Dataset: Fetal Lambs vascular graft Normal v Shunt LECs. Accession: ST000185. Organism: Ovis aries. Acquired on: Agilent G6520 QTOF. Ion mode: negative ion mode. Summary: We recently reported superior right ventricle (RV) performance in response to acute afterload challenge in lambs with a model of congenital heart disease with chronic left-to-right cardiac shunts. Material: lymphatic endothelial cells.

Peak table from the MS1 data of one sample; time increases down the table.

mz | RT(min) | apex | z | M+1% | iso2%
1084.225 | 8.47 | 4.1e3 | - | - | -
135.030 | 8.47 | 2.7e3 | - | - | -
218.925 | 8.47 | 1.4e3 | - | - | -
1141.201 | 8.47 | 1.3e3 | - | - | -
733.470 | 8.48 | 1.7e3 | - | - | -
996.299 | 8.50 | 2.6e3 | - | - | -
733.543 | 8.50 | 1.3e3 | - | - | -
997.283 | 8.52 | 3.8e3 | - | - | -
1087.540 | 8.57 | 1.7e3 | - | - | -
96.922 | 8.58 | 5.0e3 | - | - | -
438.850 | 8.58 | 1.8e3 | - | - | -
730.636 | 8.58 | 1.7e3 | - | - | -
966.818 | 8.58 | 1.4e3 | - | - | -
1124.860 | 8.58 | 1.4e3 | - | - | -
821.409 | 8.60 | 3.0e3 | - | - | -
1171.199 | 8.60 | 1.5e3 | - | - | -
1106.225 | 8.60 | 1.3e3 | - | - | -
1140.314 | 8.63 | 2.0e3 | - | - | -
1108.207 | 8.63 | 1.5e3 | - | - | -
186.915 | 8.63 | 1.5e3 | - | - | -
192.882 | 8.65 | 1.5e3 | - | - | -
176.826 | 8.65 | 1.4e3 | - | - | -
1127.517 | 8.65 | 1.4e3 | - | - | -
624.540 | 8.67 | 4.4e3 | - | - | -
1141.208 | 8.67 | 1.4e3 | - | - | -
1084.227 | 8.68 | 4.0e3 | - | - | -
995.340 | 8.68 | 1.4e3 | - | - | -
1113.229 | 8.70 | 2.1e3 | - | - | -
733.471 | 8.70 | 2.0e3 | - | - | -
848.392 | 8.70 | 1.9e3 | - | - | -
1106.869 | 8.72 | 1.6e3 | - | - | -
733.545 | 8.72 | 1.5e3 | - | - | -
320.932 | 8.72 | 1.5e3 | - | - | -
975.290 | 8.72 | 1.4e3 | - | - | -
820.460 | 8.73 | 1.6e3 | - | - | -
849.422 | 8.73 | 1.4e3 | - | - | -
1022.420 | 8.73 | 1.4e3 | - | - | -
784.581 | 8.73 | 1.4e3 | - | - | -
498.808 | 8.75 | 1.6e3 | - | - | -
945.313 | 8.75 | 1.5e3 | - | - | -
1121.189 | 8.75 | 1.4e3 | 1 | 92 | -
1144.846 | 8.75 | 1.3e3 | - | - | -
214.835 | 8.77 | 1.5e3 | - | - | -
1055.254 | 8.78 | 2.5e3 | - | - | -
1083.258 | 8.78 | 1.9e3 | - | - | -
705.500 | 8.78 | 1.7e3 | - | - | -
965.366 | 8.80 | 1.4e3 | - | - | -
1025.268 | 8.82 | 1.8e3 | - | - | -
1106.205 | 8.82 | 1.7e3 | - | - | -
318.939 | 8.82 | 1.6e3 | - | - | -
672.515 | 8.82 | 1.5e3 | - | - | -
704.489 | 8.82 | 1.5e3 | - | - | -
820.451 | 8.82 | 1.5e3 | - | - | -
821.418 | 8.83 | 2.7e3 | - | - | -
967.825 | 8.83 | 1.6e3 | - | - | -
388.831 | 8.83 | 1.3e3 | - | - | -
732.476 | 8.87 | 4.0e3 | - | - | -
879.387 | 8.87 | 2.4e3 | - | - | -
508.622 | 8.88 | 4.1e3 | - | - | -
672.676 | 8.88 | 1.8e3 | - | - | -
1113.238 | 8.90 | 2.4e3 | - | - | -
730.621 | 8.90 | 2.2e3 | - | - | -
788.591 | 8.90 | 2.2e3 | - | - | -
705.491 | 8.90 | 2.0e3 | - | - | -
260.979 | 8.90 | 1.9e3 | - | - | -
733.501 | 8.90 | 1.8e3 | - | - | -
1062.227 | 8.90 | 1.7e3 | - | - | -
1087.551 | 8.90 | 1.5e3 | - | - | -
1085.550 | 8.90 | 1.5e3 | - | - | -
964.459 | 8.90 | 1.4e3 | - | - | -
962.467 | 8.90 | 1.4e3 | - | - | -
821.405 | 8.92 | 2.9e3 | - | - | -
821.476 | 8.92 | 2.1e3 | - | - | -
784.596 | 8.92 | 1.3e3 | - | - | -
1082.318 | 8.93 | 2.0e3 | - | - | -
214.836 | 8.93 | 1.9e3 | - | - | -
378.896 | 8.93 | 1.5e3 | - | - | -
819.485 | 8.93 | 1.4e3 | - | - | -
280.236 | 8.93 | 1.4e3 | - | - | -
496.811 | 8.95 | 2.4e3 | - | - | -
908.494 | 8.95 | 2.2e3 | - | - | -
610.725 | 8.95 | 2.2e3 | - | - | -
1078.388 | 8.95 | 2.0e3 | - | - | -
726.643 | 8.95 | 1.9e3 | - | - | -
846.549 | 8.95 | 1.4e3 | - | - | -
550.770 | 8.95 | 1.4e3 | - | - | -
1142.211 | 8.97 | 3.4e3 | - | - | -
438.848 | 8.97 | 2.3e3 | - | - | -
320.934 | 8.97 | 1.9e3 | - | - | -
732.624 | 8.97 | 1.9e3 | - | - | -
378.892 | 8.97 | 1.6e3 | - | - | -
878.428 | 8.97 | 1.6e3 | - | - | -
1199.198 | 8.97 | 1.5e3 | - | - | -
494.811 | 8.98 | 3.4e3 | - | - | -
496.807 | 8.98 | 3.0e3 | - | - | -
1140.311 | 8.98 | 2.7e3 | - | - | -
902.517 | 8.98 | 2.7e3 | - | - | -
1138.342 | 8.98 | 2.6e3 | - | - | -
256.897 | 8.98 | 2.1e3 | - | - | -
1112.251 | 8.98 | 2.0e3 | - | - | -
434.856 | 8.98 | 2.0e3 | - | - | -
788.446 | 8.98 | 1.8e3 | - | - | -
844.558 | 8.98 | 1.5e3 | - | - | -
652.526 | 8.98 | 1.5e3 | - | - | -
1053.308 | 8.98 | 1.5e3 | - | - | -
731.556 | 8.98 | 1.4e3 | - | - | -
966.823 | 8.98 | 1.4e3 | - | - | -
728.641 | 9.00 | 3.0e3 | - | - | -
964.396 | 9.00 | 1.6e3 | - | - | -
188.912 | 9.00 | 1.6e3 | - | - | -
962.463 | 9.00 | 1.4e3 | - | - | -
904.513 | 9.02 | 3.5e3 | - | - | -
554.765 | 9.02 | 3.1e3 | - | - | -
906.491 | 9.02 | 3.0e3 | - | - | -
730.632 | 9.02 | 2.4e3 | - | - | -
1136.348 | 9.02 | 2.3e3 | - | - | -
820.462 | 9.02 | 2.2e3 | - | - | -
966.452 | 9.02 | 1.9e3 | - | - | -
1024.409 | 9.02 | 1.5e3 | - | - | -
376.896 | 9.02 | 1.5e3 | - | - | -
262.976 | 9.02 | 1.5e3 | - | - | -
1076.392 | 9.02 | 1.5e3 | - | - | -
248.836 | 9.02 | 1.3e3 | - | - | -
552.768 | 9.03 | 3.6e3 | - | - | -
436.852 | 9.03 | 3.4e3 | - | - | -
996.312 | 9.03 | 2.3e3 | - | - | -
1054.284 | 9.03 | 1.8e3 | - | - | -
492.814 | 9.03 | 1.8e3 | - | - | -
785.473 | 9.03 | 1.6e3 | - | - | -
1134.350 | 9.03 | 1.6e3 | - | - | -
848.543 | 9.03 | 1.4e3 | - | - | -
1144.862 | 9.03 | 1.4e3 | - | - | -
205.018 | 9.05 | 2.9e3 | - | - | -
706.488 | 9.05 | 2.6e3 | - | - | -
1080.375 | 9.05 | 2.4e3 | - | - | -
612.723 | 9.05 | 2.3e3 | - | - | -
786.592 | 9.05 | 2.1e3 | - | - | -
614.718 | 9.05 | 1.6e3 | - | - | -
789.468 | 9.07 | 3.9e3 | - | - | -
732.534 | 9.07 | 2.2e3 | - | - | -
670.683 | 9.07 | 2.2e3 | - | - | -
908.504 | 9.07 | 2.1e3 | - | - | -
705.494 | 9.07 | 1.8e3 | - | - | -
556.759 | 9.07 | 1.8e3 | - | - | -
250.835 | 9.07 | 1.7e3 | - | - | -
668.686 | 9.07 | 1.5e3 | - | - | -
1171.192 | 9.07 | 1.5e3 | - | - | -
440.844 | 9.07 | 1.4e3 | - | - | -
732.469 | 9.08 | 3.9e3 | - | - | -
1083.276 | 9.08 | 2.0e3 | - | - | -
790.583 | 9.08 | 1.8e3 | - | - | -
995.335 | 9.08 | 1.8e3 | - | - | -
1025.286 | 9.08 | 1.8e3 | - | - | -
900.519 | 9.08 | 1.6e3 | - | - | -
1020.429 | 9.08 | 1.3e3 | - | - | -
733.512 | 9.10 | 1.8e3 | - | - | -
1083.260 | 9.10 | 1.8e3 | - | - | -
1112.247 | 9.10 | 1.6e3 | - | - | -
1110.265 | 9.10 | 1.6e3 | 1 | 89 | -
708.484 | 9.12 | 2.4e3 | - | - | -
879.381 | 9.12 | 2.2e3 | - | - | -
788.432 | 9.12 | 2.0e3 | - | - | -
1082.309 | 9.12 | 1.9e3 | - | - | -
252.831 | 9.12 | 1.4e3 | - | - | -
709.482 | 9.13 | 1.9e3 | - | - | -
192.882 | 9.13 | 1.5e3 | - | - | -
848.389 | 9.15 | 1.9e3 | - | - | -
1141.189 | 9.15 | 1.5e3 | - | - | -
361.867 | 9.15 | 1.4e3 | - | - | -
878.360 | 9.15 | 1.4e3 | - | - | -
821.409 | 9.17 | 3.3e3 | - | - | -
1173.169 | 9.17 | 2.6e3 | - | - | -
1054.265 | 9.17 | 1.8e3 | - | - | -
786.587 | 9.17 | 1.5e3 | - | - | -
937.353 | 9.17 | 1.3e3 | - | - | -
975.291 | 9.17 | 1.3e3 | - | - | -
311.169 | 9.18 | 1.6e3 | - | - | -
710.478 | 9.18 | 1.3e3 | - | - | -
1087.212 | 9.22 | 5.2e3 | - | - | -
885.356 | 9.22 | 3.7e3 | - | - | -
1024.264 | 9.22 | 3.5e3 | - | - | -
186.916 | 9.22 | 1.7e3 | - | - | -
556.755 | 9.22 | 1.4e3 | - | - | -
1124.204 | 9.22 | 1.3e3 | - | - | -
1143.177 | 9.23 | 3.8e3 | - | - | -
787.471 | 9.23 | 3.4e3 | - | - | -
1113.219 | 9.23 | 2.4e3 | - | - | -
857.374 | 9.23 | 2.2e3 | - | - | -
1124.856 | 9.23 | 1.5e3 | - | - | -
908.348 | 9.25 | 4.5e3 | - | - | -
1175.153 | 9.25 | 3.1e3 | - | - | -
1173.151 | 9.25 | 2.5e3 | - | - | -
1172.163 | 9.25 | 2.0e3 | - | - | -
1145.505 | 9.25 | 1.8e3 | - | - | -
1084.890 | 9.25 | 1.5e3 | - | - | -
1112.231 | 9.25 | 1.5e3 | - | - | -
1111.256 | 9.25 | 1.3e3 | - | - | -
998.279 | 9.27 | 5.1e3 | - | - | -
886.354 | 9.27 | 2.4e3 | - | - | -
742.454 | 9.27 | 2.3e3 | - | - | -
